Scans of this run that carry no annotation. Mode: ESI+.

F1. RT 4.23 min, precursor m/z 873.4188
129.1036[13] 203.2228[61] 204.2233[15] 231.0607[14] 256.1637[12] 273.0704[18] 337.2478[13] 373.2428[12] 388.0971[44] 460.2454[19] 462.2681[42] 473.2056[18] 478.2616[24] 480.2768[37] 496.2652[40] 501.1771[60] 502.1800[28] 572.2128[100] 573.2174[25] 643.2524[88] 644.2586[28] 757.3234[13]

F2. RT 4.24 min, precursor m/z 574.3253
86.1029[19] 110.0800[10] 126.0266[18] 126.0627[9] 129.1041[29] 147.1109[16] 159.1149[9] 161.1337[10] 183.1462[9] 185.1313[10] 185.1628[16] 197.1310[12] 201.1250[10] 211.1414[13] 213.1257[13] 213.1589[13] 215.1222[100] 243.1156[83] 245.1201[10] 335.2354[10] 353.2465[11] 356.2028[28]

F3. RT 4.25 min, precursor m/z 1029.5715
460.2491[5] 462.2648[16] 463.2701[6] 478.2591[14] 479.2641[5] 480.2762[46] 481.2804[14] 496.2710[100] 497.2744[29] 498.2838[22] 499.2876[5] 514.2840[8] 516.2972[8]

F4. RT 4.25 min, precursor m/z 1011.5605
126.0254[5] 460.2470[5] 462.2668[8] 464.2800[13] 465.2839[3] 478.2578[19] 479.2590[5] 480.2746[27] 481.2779[6] 482.2924[5] 496.2706[100] 497.2740[26] 498.2829[15] 514.2755[4]

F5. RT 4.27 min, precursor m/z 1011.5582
335.2359[4] 337.2531[7] 460.2493[13] 461.2511[4] 462.2649[100] 463.2670[20] 464.2812[40] 465.2809[8] 478.2585[29] 479.2642[6] 480.2758[91] 481.2783[18] 482.2865[11] 496.2711[96] 497.2740[23] 498.2853[84] 499.2897[17] 500.2922[4] 514.2798[15] 516.2964[39] 517.3002[6] 886.5448[3]

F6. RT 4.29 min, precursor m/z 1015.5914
337.2512[8] 338.2525[4] 462.2639[100] 463.2695[29] 464.2735[16] 465.2800[4] 478.2559[4] 480.2750[81] 481.2776[26] 482.2778[9] 496.2689[6] 498.2850[88] 499.2893[24] 500.2886[7] 516.2964[43] 517.2999[14] 518.2991[3] 1015.5988[4]

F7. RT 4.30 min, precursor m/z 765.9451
337.2498[9] 462.2650[100] 463.2682[28] 464.2743[19] 465.2878[5] 478.2593[4] 480.2741[70] 481.2777[20] 482.2815[9] 496.2640[3] 498.2868[68] 499.2878[16] 500.2899[8] 516.2955[42] 517.2997[10] 518.2918[4]

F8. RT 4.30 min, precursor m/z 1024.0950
462.2635[39] 463.2750[9] 464.2760[7] 480.2742[45] 481.2739[11] 482.2824[4] 496.2730[12] 497.2702[4] 498.2848[91] 499.2929[24] 500.2914[12] 501.2898[6] 514.2772[7] 516.2960[100] 517.3004[24] 518.3017[15] 1013.5945[5] 1014.5966[4] 1015.5939[39] 1016.5933[24] 1017.6039[12] 1018.5997[6]

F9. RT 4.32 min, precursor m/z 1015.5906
319.2418[4] 337.2500[11] 462.2644[100] 463.2670[30] 464.2765[10] 480.2758[70] 481.2797[21] 482.2752[7] 498.2866[74] 499.2901[20] 500.2910[6] 516.2974[34] 517.2986[10] 998.4788[3] 1015.5862[3]

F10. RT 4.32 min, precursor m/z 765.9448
337.2499[10] 338.2530[4] 403.1973[5] 404.2103[4] 462.2642[100] 463.2665[22] 464.2785[14] 465.2712[4] 480.2750[65] 481.2774[21] 482.2863[6] 498.2858[52] 499.2858[15] 500.2947[7] 504.3186[6] 516.2979[25] 517.3018[9]

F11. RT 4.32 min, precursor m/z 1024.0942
462.2610[52] 463.2673[8] 464.2545[7] 480.2761[60] 481.2780[24] 498.2410[9] 498.2873[100] 499.2885[18] 502.2998[5] 503.2952[5] 516.2971[82] 517.3019[31] 518.3033[7] 539.2782[6] 998.4760[4] 1007.5285[6] 1013.5631[5] 1013.6303[5] 1015.6044[30] 1016.6060[10] 1017.5931[11] 1021.5408[5]

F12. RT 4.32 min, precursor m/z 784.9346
242.1869[8] 337.2439[12] 462.2207[10] 462.2672[99] 463.2662[46] 464.2674[18] 480.2739[74] 481.2799[32] 482.2823[19] 498.2847[52] 499.2769[25] 500.2828[12] 516.3011[31] 517.3121[14] 520.2734[9] 525.2916[8] 533.2626[7] 533.3151[7] 536.3236[6] 538.2735[100] 539.2848[34] 540.2778[12]

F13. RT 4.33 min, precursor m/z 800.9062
119.0764[5] 337.2504[22] 338.2482[4] 462.2676[100] 463.2047[4] 463.2691[50] 464.2727[9] 465.2902[5] 480.2740[65] 481.2797[17] 482.2823[15] 498.2825[44] 499.2935[10] 500.2961[7] 516.1895[7] 516.2975[17] 534.1942[9] 535.1928[4] 570.2137[6] 683.8824[5] 691.3201[5] 797.0937[5]

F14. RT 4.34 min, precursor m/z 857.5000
185.1293[9] 327.2301[7] 337.2490[6] 355.2288[25] 462.2631[100] 463.2706[15] 464.2779[8] 480.2719[31] 481.2802[11] 484.2641[7] 498.2890[32] 500.2857[9] 516.2980[23] 518.3018[6] 598.8485[13] 599.3449[12] 599.8674[31] 600.3481[25] 600.8463[27] 601.3551[7] 687.4025[8] 843.4796[6]

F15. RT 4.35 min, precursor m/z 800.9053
211.1420[6] 337.2478[14] 427.1909[5] 462.2686[100] 463.2672[47] 464.2508[6] 464.2886[8] 480.2737[46] 481.2833[18] 498.2844[61] 499.2900[14] 500.2908[12] 516.1760[6] 516.3075[17] 517.3100[9] 561.3432[5] 562.3391[8] 564.3414[5] 570.2238[6] 572.3769[5] 631.6387[6] 798.4711[8]

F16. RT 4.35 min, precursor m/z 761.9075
187.1350[3] 243.1324[3] 263.1870[3] 272.1612[3] 337.2512[14] 357.2114[7] 358.2215[4] 403.1953[7] 462.2647[100] 463.2686[38] 464.2683[13] 465.2747[3] 480.2778[35] 481.2805[17] 482.2814[8] 498.2859[38] 498.3395[7] 499.2900[5] 506.7520[3] 516.3010[15] 528.2668[3] 557.2913[3]

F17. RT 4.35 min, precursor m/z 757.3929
170.0999[4] 173.0933[4] 215.1383[5] 245.1036[7] 248.0989[4] 319.2372[6] 337.2492[20] 338.2654[4] 352.1477[4] 399.2646[4] 403.2190[5] 462.2634[100] 463.2703[23] 464.2700[6] 480.2835[34] 481.2787[18] 486.3476[4] 498.2955[14] 500.2181[4] 516.3007[9] 529.2690[4] 620.9319[5]

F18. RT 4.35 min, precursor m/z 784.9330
319.2476[6] 337.2524[21] 462.2665[100] 463.2685[16] 464.2709[9] 480.2777[69] 481.2782[18] 498.2483[8] 498.2902[46] 499.2881[13] 502.2573[9] 516.2963[30] 517.3049[12] 518.3207[6] 520.2571[5] 521.2699[5] 525.2972[5] 532.3118[6] 533.3077[5] 538.2765[59] 539.2866[14] 540.2874[8]

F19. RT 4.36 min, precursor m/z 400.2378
84.0860[15] 112.0938[16] 120.0843[100] 121.0906[17] 129.1075[11] 143.1196[61] 157.0982[34] 167.0815[18] 171.1120[22] 173.1306[38] 175.1204[31] 185.0948[35] 186.1007[14] 201.1256[20] 212.1371[14] 213.1638[11] 214.1290[10] 255.1425[30] 272.1728[15] 273.1753[15] 296.1693[18] 329.1892[11]

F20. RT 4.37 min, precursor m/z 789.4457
185.0919[17] 227.1418[11] 229.1604[14] 243.1535[11] 280.1646[9] 298.1804[12] 314.1402[10] 337.2527[23] 338.2502[10] 397.2386[12] 462.2643[100] 463.2724[33] 464.2773[11] 472.2743[35] 473.2801[9] 480.2755[16] 481.2848[11] 484.2590[14] 502.2546[14] 516.3089[15] 538.2723[17] 539.2740[15]

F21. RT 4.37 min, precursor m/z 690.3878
223.0860[4] 229.1118[5] 229.1501[6] 244.1275[6] 253.1882[4] 332.1335[4] 337.2514[23] 338.2544[15] 355.2582[4] 400.2097[4] 432.2805[5] 462.1994[4] 462.2642[100] 463.2195[4] 463.2608[26] 464.2700[6] 476.2249[5] 480.2672[29] 481.2765[11] 498.2854[19] 516.2863[10] 556.3040[4]

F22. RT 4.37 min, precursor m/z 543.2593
87.1059[9] 126.0265[12] 163.1205[9] 185.1218[9] 197.1322[11] 211.1525[12] 213.1612[12] 215.1424[20] 228.1510[7] 229.1504[9] 281.1491[8] 337.2530[36] 462.2675[100] 463.2684[19] 464.2486[13] 480.2691[15] 486.2621[8] 516.1841[20] 517.1884[14] 534.2004[38] 535.1951[12] 536.2046[20]

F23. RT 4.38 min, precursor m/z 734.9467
120.0880[6] 136.0830[5] 173.0874[7] 199.1793[7] 227.1741[14] 244.1323[8] 245.0754[5] 319.2282[5] 337.2490[16] 338.2639[7] 462.2650[100] 463.2661[26] 464.2607[11] 480.2227[5] 480.2724[20] 481.2775[9] 498.2863[14] 499.3023[8] 614.3510[6] 727.4233[7] 732.3908[5] 733.3995[11]

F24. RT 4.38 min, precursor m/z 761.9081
126.0217[3] 242.1450[5] 245.1311[3] 257.1533[3] 287.1344[3] 337.2451[14] 338.2598[5] 344.1603[5] 420.2111[4] 433.2509[4] 462.2657[100] 463.2717[29] 464.2739[17] 480.2755[44] 481.2736[16] 482.2741[4] 498.2910[30] 499.2982[6] 502.2949[4] 516.2900[12] 517.2999[7] 518.2930[5]

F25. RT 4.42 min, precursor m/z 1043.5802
462.2661[22] 463.2756[4] 480.2790[31] 481.2737[11] 498.2842[56] 499.2820[14] 500.2970[4] 516.2972[70] 517.3004[14] 518.3001[10] 532.3123[4] 533.3309[31] 534.3293[8] 536.3226[3] 538.2769[13] 539.2755[4] 1015.5939[4] 1031.5894[100] 1032.5944[64] 1033.5948[36] 1034.5919[10] 1035.5929[7]

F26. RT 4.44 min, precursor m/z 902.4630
226.1212[14] 227.1444[14] 248.1246[7] 288.1650[6] 295.1253[7] 337.2468[13] 339.1906[9] 357.2124[100] 358.2244[23] 391.1830[10] 462.2631[35] 463.1833[6] 463.2508[10] 470.2681[6] 480.2750[38] 498.2864[22] 499.2864[12] 500.2889[7] 516.3047[11] 517.2939[8] 775.4315[8] 777.4641[8]

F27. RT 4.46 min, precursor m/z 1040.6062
229.1553[5] 462.2660[20] 463.2640[8] 480.2769[16] 481.2793[9] 498.2860[28] 499.2880[9] 500.2758[5] 516.2983[48] 517.3026[15] 518.2917[7] 519.2859[5] 533.3243[37] 534.3287[13] 538.2712[8] 539.2849[4] 1031.5907[100] 1032.5911[73] 1033.5933[28] 1034.6179[8] 1035.5924[5] 1036.5912[5]

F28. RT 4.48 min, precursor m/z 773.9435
337.2513[9] 462.2649[100] 463.2691[31] 464.2654[10] 480.2756[77] 481.2777[20] 482.2767[6] 498.2859[71] 499.2898[20] 500.2891[6] 516.2975[39] 517.2992[13] 518.2997[3]

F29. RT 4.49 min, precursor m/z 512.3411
126.0248[39] 145.1043[9] 159.1189[9] 161.1351[7] 171.1165[8] 185.1338[12] 199.1489[26] 208.0649[31] 209.1325[24] 211.1486[12] 213.1646[25] 223.1502[7] 225.1624[9] 227.1428[38] 227.1783[18] 229.1564[28] 241.1950[13] 243.1733[7] 295.2404[8] 319.2418[40] 337.2509[85] 462.2663[100]

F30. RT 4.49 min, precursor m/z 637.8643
86.1024[19] 136.0786[21] 157.1336[10] 185.1642[14] 199.1800[66] 200.1463[10] 200.1844[10] 215.1279[10] 227.1741[100] 228.1811[16] 229.1541[28] 319.2513[12] 326.2434[63] 337.2487[13] 425.3129[25] 447.3069[12] 462.2698[27] 463.2641[10] 464.2769[12] 475.2905[15] 480.2766[11] 482.2869[12]

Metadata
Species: Mus musculus
MS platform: maXis 4G
Run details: material: jejunum; treatment: taurocholic acid gavage; extract: methanol-water (7:3)
Title: Bile acids gavage experiment
